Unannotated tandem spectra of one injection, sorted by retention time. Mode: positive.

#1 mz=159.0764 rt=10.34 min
# vs over 60%
131.082
# s 25 to 60%
114.056
# m 5 to 25%
70.066, 76.929, 85.077, 102.056, 113.071, 142.050, 159.077
# w up to 5%
88.040

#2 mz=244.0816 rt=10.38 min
# vs over 60%
130.051
# s 25 to 60%
97.029, 226.072
# m 5 to 25%
84.045, 180.066, 244.081
# w up to 5%
142.051, 208.061

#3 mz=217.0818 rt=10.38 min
# vs over 60%
106.051
# s 25 to 60%
84.045
# m 5 to 25%
60.045, 100.077, 117.103, 171.077, 173.080, 173.140, 199.072, 217.083

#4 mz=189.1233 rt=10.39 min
# vs over 60%
112.076, 126.092, 189.124
# m 5 to 25%
70.066, 84.082, 129.103, 130.087, 149.024, 162.056, 172.098

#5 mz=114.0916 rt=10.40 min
# vs over 60%
114.092
# m 5 to 25%
68.051, 69.035, 70.066, 79.055, 86.061
# w up to 5%
69.071, 85.029, 95.061, 97.029

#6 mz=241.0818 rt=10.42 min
# vs over 60%
84.045
# s 25 to 60%
130.051, 241.082
# m 5 to 25%
85.066, 129.067, 195.077, 223.072
# w up to 5%
60.046, 102.056, 198.973

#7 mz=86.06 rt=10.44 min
# vs over 60%
86.061
# s 25 to 60%
57.035
# m 5 to 25%
69.034
# w up to 5%
56.051, 56.942, 58.038, 58.066, 68.051, 69.009

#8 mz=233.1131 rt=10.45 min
# vs over 60%
104.071
# s 25 to 60%
86.061
# m 5 to 25%
74.061, 84.045, 130.050, 215.103, 233.114
# w up to 5%
144.993, 170.081, 216.088

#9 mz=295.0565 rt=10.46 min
# vs over 60%
194.046, 249.052
# s 25 to 60%
238.035, 295.058
# w up to 5%
80.949, 85.029, 184.020, 195.049, 221.118, 250.054

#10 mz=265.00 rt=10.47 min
# vs over 60%
241.988
# s 25 to 60%
223.978, 256.004
# m 5 to 25%
97.029
# w up to 5%
115.040, 134.955, 172.094, 212.850

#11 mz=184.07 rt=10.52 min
# vs over 60%
110.072, 156.077
# s 25 to 60%
184.074
# m 5 to 25%
99.056, 166.062
# w up to 5%
95.061, 138.067, 140.035, 157.081, 166.050

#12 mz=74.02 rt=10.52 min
# vs over 60%
56.051, 57.035
# s 25 to 60%
59.917, 69.941

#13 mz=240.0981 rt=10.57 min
# vs over 60%
240.099
# s 25 to 60%
194.093
# m 5 to 25%
60.046, 95.061, 166.098, 196.109, 212.104, 222.088
# w up to 5%
91.055, 174.864

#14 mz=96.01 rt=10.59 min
# vs over 60%
68.051
# m 5 to 25%
54.035, 67.055, 73.005

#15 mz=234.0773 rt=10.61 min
# vs over 60%
144.994, 234.078
# m 5 to 25%
104.072, 112.074, 160.994
# w up to 5%
86.061, 193.020

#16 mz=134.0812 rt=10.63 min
# vs over 60%
74.061
# s 25 to 60%
88.077, 134.082
# m 5 to 25%
56.051, 58.066, 116.071
# w up to 5%
70.066

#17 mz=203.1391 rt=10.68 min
# vs over 60%
203.140
# s 25 to 60%
98.097, 143.118
# m 5 to 25%
84.082, 130.087, 161.129
# w up to 5%
157.051, 167.118, 172.098, 185.093

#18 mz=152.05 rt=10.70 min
# vs over 60%
152.048
# m 5 to 25%
58.066, 59.074, 134.061
# w up to 5%
52.080, 76.883

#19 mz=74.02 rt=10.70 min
# vs over 60%
56.051
# m 5 to 25%
57.071

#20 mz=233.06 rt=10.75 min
# vs over 60%
144.994, 233.064
# s 25 to 60%
174.077
# m 5 to 25%
112.074
# w up to 5%
104.071, 120.833

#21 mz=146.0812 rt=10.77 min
# vs over 60%
82.066, 146.082
# s 25 to 60%
86.061, 100.077, 128.071
# m 5 to 25%
55.055, 60.046, 70.030, 100.040, 128.082

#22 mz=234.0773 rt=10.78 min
# vs over 60%
144.994, 234.078
# m 5 to 25%
112.074, 174.077
# w up to 5%
216.088

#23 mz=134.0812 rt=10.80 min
# vs over 60%
74.061
# s 25 to 60%
88.077, 134.082
# m 5 to 25%
56.051, 58.066, 70.066, 116.071
# w up to 5%
74.025, 89.061

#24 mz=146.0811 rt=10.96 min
# vs over 60%
146.082
# s 25 to 60%
82.066, 86.061, 100.077, 128.071
# w up to 5%
55.055, 60.057, 72.045, 87.064, 128.082

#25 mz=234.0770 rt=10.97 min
# vs over 60%
144.993, 234.078
# s 25 to 60%
174.077
# m 5 to 25%
112.074
# w up to 5%
163.004, 177.025

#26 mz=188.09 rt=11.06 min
# vs over 60%
128.071, 188.092
# s 25 to 60%
88.022, 142.087
# w up to 5%
70.066, 83.087, 100.076, 126.092, 143.091, 170.119

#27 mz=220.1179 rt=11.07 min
# vs over 60%
116.071
# s 25 to 60%
220.118
# m 5 to 25%
98.061, 104.108
# w up to 5%
87.045, 117.075, 205.159

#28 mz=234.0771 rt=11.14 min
# vs over 60%
144.993, 234.078
# s 25 to 60%
112.074, 174.077
# m 5 to 25%
175.080
# w up to 5%
88.023, 132.066, 163.004

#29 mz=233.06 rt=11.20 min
# vs over 60%
174.077, 233.064
# s 25 to 60%
144.993
# m 5 to 25%
112.074
# w up to 5%
132.066, 175.080

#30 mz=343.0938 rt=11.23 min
# vs over 60%
343.095
# m 5 to 25%
152.032, 170.042, 214.052
# w up to 5%
321.938

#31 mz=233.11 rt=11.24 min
# vs over 60%
144.993, 174.077
# m 5 to 25%
112.074, 175.080, 233.112
# w up to 5%
102.055, 132.066

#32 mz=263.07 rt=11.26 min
# vs over 60%
104.993
# s 25 to 60%
231.099
# m 5 to 25%
77.060, 189.088

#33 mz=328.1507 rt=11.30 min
# vs over 60%
227.103, 328.151
# m 5 to 25%
98.985, 114.055, 174.992
# w up to 5%
183.113, 185.092, 210.125, 228.107, 282.146

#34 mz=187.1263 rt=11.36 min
# vs over 60%
88.022, 187.127
# s 25 to 60%
124.038
# m 5 to 25%
83.087, 96.006, 104.993
# w up to 5%
105.049, 130.939, 142.069, 169.050

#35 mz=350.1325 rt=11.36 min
# vs over 60%
350.133
# s 25 to 60%
278.112
# m 5 to 25%
234.122, 249.085, 322.138
# w up to 5%
165.064, 248.101, 266.111, 279.117

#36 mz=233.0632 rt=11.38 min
# vs over 60%
233.064
# s 25 to 60%
144.993, 174.076
# m 5 to 25%
112.074
# w up to 5%
87.003, 132.065, 163.921

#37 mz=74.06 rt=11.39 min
# vs over 60%
56.051, 74.061
# s 25 to 60%
57.035

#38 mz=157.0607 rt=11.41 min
# vs over 60%
111.056, 157.061
# s 25 to 60%
139.051
# m 5 to 25%
114.056, 116.973
# w up to 5%
95.061, 98.976, 112.059, 116.987, 152.970

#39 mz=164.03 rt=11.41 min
# vs over 60%
120.004
# s 25 to 60%
62.983, 142.035, 164.030
# m 5 to 25%
119.020, 160.046
# w up to 5%
101.009, 105.034, 118.087, 137.030

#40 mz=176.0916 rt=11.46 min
# vs over 60%
88.040, 132.066
# m 5 to 25%
70.066, 112.076, 114.056, 130.087, 149.024, 176.092
# w up to 5%
98.985, 118.050

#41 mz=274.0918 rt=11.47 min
# vs over 60%
130.050, 238.072
# s 25 to 60%
97.029, 226.072, 256.082, 274.092
# m 5 to 25%
142.050, 192.066, 233.064, 234.077

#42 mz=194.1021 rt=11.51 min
# vs over 60%
132.066
# s 25 to 60%
88.040, 176.092
# m 5 to 25%
89.061, 148.097, 194.102
# w up to 5%
130.087, 133.069, 149.060

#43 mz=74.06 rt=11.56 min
# vs over 60%
56.051, 74.061
# s 25 to 60%
57.035

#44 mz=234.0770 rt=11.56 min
# vs over 60%
144.994, 234.078
# s 25 to 60%
112.074
# w up to 5%
174.077

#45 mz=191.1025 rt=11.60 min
# vs over 60%
62.061, 174.077
# s 25 to 60%
128.071
# m 5 to 25%
84.045, 130.050, 173.093, 191.103
# w up to 5%
127.087, 145.098, 149.024

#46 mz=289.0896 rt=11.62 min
# vs over 60%
289.089
# s 25 to 60%
186.113
# m 5 to 25%
126.067
# w up to 5%
70.039, 86.933, 127.037, 168.102, 185.042, 245.288

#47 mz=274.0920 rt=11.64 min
# vs over 60%
130.050, 238.072
# s 25 to 60%
97.029, 226.072, 256.082, 274.093
# m 5 to 25%
127.039, 142.050, 192.066, 239.075

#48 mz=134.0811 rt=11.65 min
# vs over 60%
71.050, 88.077
# s 25 to 60%
70.066
# m 5 to 25%
116.071, 134.082
# w up to 5%
74.025

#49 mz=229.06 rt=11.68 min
# vs over 60%
229.059
# s 25 to 60%
188.036
# m 5 to 25%
67.931, 83.087, 89.097, 129.055, 167.815, 168.006, 173.908

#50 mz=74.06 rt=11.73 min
# vs over 60%
56.051
# s 25 to 60%
74.061
# m 5 to 25%
57.035

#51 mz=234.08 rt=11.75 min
# vs over 60%
144.994, 234.078
# m 5 to 25%
112.074, 217.057
# w up to 5%
106.087, 217.119

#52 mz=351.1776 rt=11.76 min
# vs over 60%
248.140, 266.151
# m 5 to 25%
60.057, 129.103, 249.123, 267.153, 351.180
# w up to 5%
70.066, 86.036, 155.082

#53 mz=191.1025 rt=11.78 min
# vs over 60%
62.061
# s 25 to 60%
128.071, 174.077
# m 5 to 25%
84.045, 130.050, 173.093, 191.103
# w up to 5%
127.087, 175.080

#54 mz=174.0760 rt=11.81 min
# vs over 60%
174.077
# s 25 to 60%
128.071
# m 5 to 25%
127.087, 156.066
# w up to 5%
84.045, 85.029, 98.985, 112.076, 114.056, 129.075

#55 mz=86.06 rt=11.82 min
# vs over 60%
69.035
# s 25 to 60%
86.061
# m 5 to 25%
68.050
# w up to 5%
53.003, 70.038

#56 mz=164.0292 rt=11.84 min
# vs over 60%
62.983, 142.035
# s 25 to 60%
119.020, 120.004, 164.030
# m 5 to 25%
105.034, 124.025, 137.030, 160.046
# w up to 5%
146.082

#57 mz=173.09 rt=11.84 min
# vs over 60%
127.087, 128.071, 173.093
# s 25 to 60%
156.066
# m 5 to 25%
98.985, 114.055
# w up to 5%
84.045, 89.072, 112.076, 157.061

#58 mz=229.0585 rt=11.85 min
# vs over 60%
229.060
# m 5 to 25%
64.076, 83.087

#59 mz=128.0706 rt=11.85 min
# vs over 60%
84.045, 128.071
# s 25 to 60%
82.066, 87.045
# m 5 to 25%
55.055, 83.061, 83.087, 86.061, 100.077, 110.061

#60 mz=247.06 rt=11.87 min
# vs over 60%
98.985, 173.022
# m 5 to 25%
130.087, 247.058
# w up to 5%
75.045

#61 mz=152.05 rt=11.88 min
# vs over 60%
152.048
# m 5 to 25%
58.066, 59.074
# w up to 5%
108.017, 134.060

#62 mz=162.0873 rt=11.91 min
# vs over 60%
162.088
# s 25 to 60%
116.083
# m 5 to 25%
103.040, 105.034, 120.066, 144.066
# w up to 5%
60.057, 98.061, 116.071, 145.061

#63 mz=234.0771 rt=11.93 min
# vs over 60%
144.994, 234.078
# s 25 to 60%
112.074
# w up to 5%
61.043, 63.914, 88.022, 106.087, 217.057

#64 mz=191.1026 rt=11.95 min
# vs over 60%
62.061
# s 25 to 60%
128.071, 174.077, 191.103
# m 5 to 25%
84.045, 130.050, 149.024, 173.093
# w up to 5%
127.087, 130.087

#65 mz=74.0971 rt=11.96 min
# vs over 60%
74.097
# s 25 to 60%
56.051
# w up to 5%
57.035

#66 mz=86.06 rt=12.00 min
# vs over 60%
69.035
# s 25 to 60%
86.061
# m 5 to 25%
68.051
# w up to 5%
53.003, 70.038

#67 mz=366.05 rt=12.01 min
# vs over 60%
161.014, 175.030
# s 25 to 60%
149.998, 219.020, 263.009, 277.062, 366.047
# m 5 to 25%
203.036, 205.041, 322.059

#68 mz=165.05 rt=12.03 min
# vs over 60%
142.036
# s 25 to 60%
119.020
# m 5 to 25%
62.983, 74.025, 101.009, 137.031, 143.037, 160.046
# w up to 5%
120.004, 124.025

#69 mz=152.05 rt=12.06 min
# vs over 60%
152.048
# m 5 to 25%
58.066, 59.074
# w up to 5%
99.899

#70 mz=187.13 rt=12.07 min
# vs over 60%
88.022, 187.127
# m 5 to 25%
83.087
# w up to 5%
62.983, 104.993, 105.049, 130.939, 142.069

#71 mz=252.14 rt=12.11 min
# vs over 60%
98.985, 104.108
# m 5 to 25%
70.036, 132.102, 174.994, 212.849

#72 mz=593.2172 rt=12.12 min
# vs over 60%
593.220
# s 25 to 60%
447.161
# m 5 to 25%
226.070, 429.147
# w up to 5%
148.034, 199.878, 212.841, 244.079, 258.764, 299.026

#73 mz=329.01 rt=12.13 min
# vs over 60%
98.985
# m 5 to 25%
174.993, 176.990
# w up to 5%
78.940, 119.089, 122.073, 212.845, 251.001, 252.998, 306.927

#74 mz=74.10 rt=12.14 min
# vs over 60%
74.097
# m 5 to 25%
56.051
# w up to 5%
57.006, 57.035

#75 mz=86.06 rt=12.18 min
# vs over 60%
69.035
# s 25 to 60%
86.061
# m 5 to 25%
53.003
# w up to 5%
68.051

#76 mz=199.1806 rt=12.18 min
# vs over 60%
74.097, 199.182
# s 25 to 60%
100.077, 111.118
# m 5 to 25%
69.071, 175.986
# w up to 5%
95.061, 117.103, 131.996, 157.975

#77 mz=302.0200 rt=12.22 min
# vs over 60%
112.100, 302.021
# m 5 to 25%
70.066, 72.938, 90.949, 114.936, 132.946, 174.009, 230.000, 243.007

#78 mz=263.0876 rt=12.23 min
# vs over 60%
130.050
# m 5 to 25%
144.066, 235.093, 263.088
# w up to 5%
102.056, 104.993, 131.054, 185.093, 217.083

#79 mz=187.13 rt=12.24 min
# vs over 60%
88.022, 187.127
# m 5 to 25%
83.086, 105.049, 142.069
# w up to 5%
130.939, 141.102

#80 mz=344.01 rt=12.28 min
# vs over 60%
300.025
# s 25 to 60%
112.100
# m 5 to 25%
69.935, 70.943, 88.953, 112.941, 172.014, 228.004, 241.012, 302.020

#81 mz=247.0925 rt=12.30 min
# vs over 60%
160.061
# s 25 to 60%
132.066
# m 5 to 25%
102.056, 114.056, 116.072, 247.093
# w up to 5%
70.066, 88.040, 161.064, 188.080

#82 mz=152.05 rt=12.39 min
# vs over 60%
152.048
# m 5 to 25%
58.066, 59.074
# w up to 5%
52.072, 134.061

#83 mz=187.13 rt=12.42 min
# vs over 60%
88.022, 187.127
# m 5 to 25%
83.087
# w up to 5%
104.993

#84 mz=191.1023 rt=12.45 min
# vs over 60%
62.061
# s 25 to 60%
128.071, 146.082, 149.024, 174.077, 191.103
# m 5 to 25%
84.045, 130.051, 132.066, 173.092

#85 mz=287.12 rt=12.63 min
# vs over 60%
186.077
# m 5 to 25%
114.056, 155.043, 197.093, 198.073
# w up to 5%
187.079, 241.119

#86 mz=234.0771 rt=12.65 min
# vs over 60%
144.994, 234.078
# s 25 to 60%
112.074
# m 5 to 25%
102.056, 118.062
# w up to 5%
160.061

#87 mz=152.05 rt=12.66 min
# vs over 60%
152.048
# m 5 to 25%
58.066, 59.074
# w up to 5%
134.061

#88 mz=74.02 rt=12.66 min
# vs over 60%
56.051
# m 5 to 25%
60.994

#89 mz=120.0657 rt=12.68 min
# vs over 60%
103.040
# m 5 to 25%
57.035, 74.061, 85.029, 120.066
# w up to 5%
56.051, 102.056, 102.092, 104.043

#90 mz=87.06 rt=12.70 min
# vs over 60%
70.030
# s 25 to 60%
87.056
# m 5 to 25%
69.035, 70.066

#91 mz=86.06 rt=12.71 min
# vs over 60%
70.030, 86.061
# s 25 to 60%
69.035
# w up to 5%
53.003, 68.051

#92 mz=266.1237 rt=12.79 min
# vs over 60%
248.114
# s 25 to 60%
266.124
# m 5 to 25%
116.071, 182.082, 230.103, 249.117
# w up to 5%
86.061, 98.061

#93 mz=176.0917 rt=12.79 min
# vs over 60%
116.071, 176.092
# s 25 to 60%
87.045, 98.061, 140.071
# m 5 to 25%
90.056, 159.999
# w up to 5%
117.075, 158.082, 159.015

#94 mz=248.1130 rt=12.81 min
# vs over 60%
248.114
# s 25 to 60%
132.066, 230.103
# m 5 to 25%
86.061, 98.061, 116.071, 182.082, 212.093
# w up to 5%
97.029, 194.081

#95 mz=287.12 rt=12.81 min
# vs over 60%
186.077
# m 5 to 25%
155.043
# w up to 5%
59.939, 111.118, 114.056, 168.065, 169.097, 197.093, 202.982, 251.002

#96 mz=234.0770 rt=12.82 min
# vs over 60%
144.994, 234.078
# s 25 to 60%
112.074
# w up to 5%
102.056, 118.062

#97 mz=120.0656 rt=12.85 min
# vs over 60%
103.040
# m 5 to 25%
57.035, 74.061, 85.029, 120.066
# w up to 5%
56.051, 102.056, 102.092, 104.044

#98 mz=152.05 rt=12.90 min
# vs over 60%
152.048
# m 5 to 25%
58.066, 59.074
# w up to 5%
134.061

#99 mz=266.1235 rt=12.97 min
# vs over 60%
248.114
# m 5 to 25%
230.103, 249.117, 266.124
# w up to 5%
86.061, 98.061, 104.071, 116.071, 182.082

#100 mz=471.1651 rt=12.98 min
# vs over 60%
148.080, 471.166
# s 25 to 60%
337.144
# m 5 to 25%
117.037, 126.056, 162.059, 301.123, 306.100
# w up to 5%
270.081, 319.132

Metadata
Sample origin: Paenibacillus_sp
Instrument: Q Exactive
Preparation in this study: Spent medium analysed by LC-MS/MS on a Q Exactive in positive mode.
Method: Q Exactive, positive mode, LC-MS/MS
Material: spent medium
Treatment: bacterial isolate incubation in plant exudates
Strain: URHA0014
Data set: Avena isolates exudates uptake
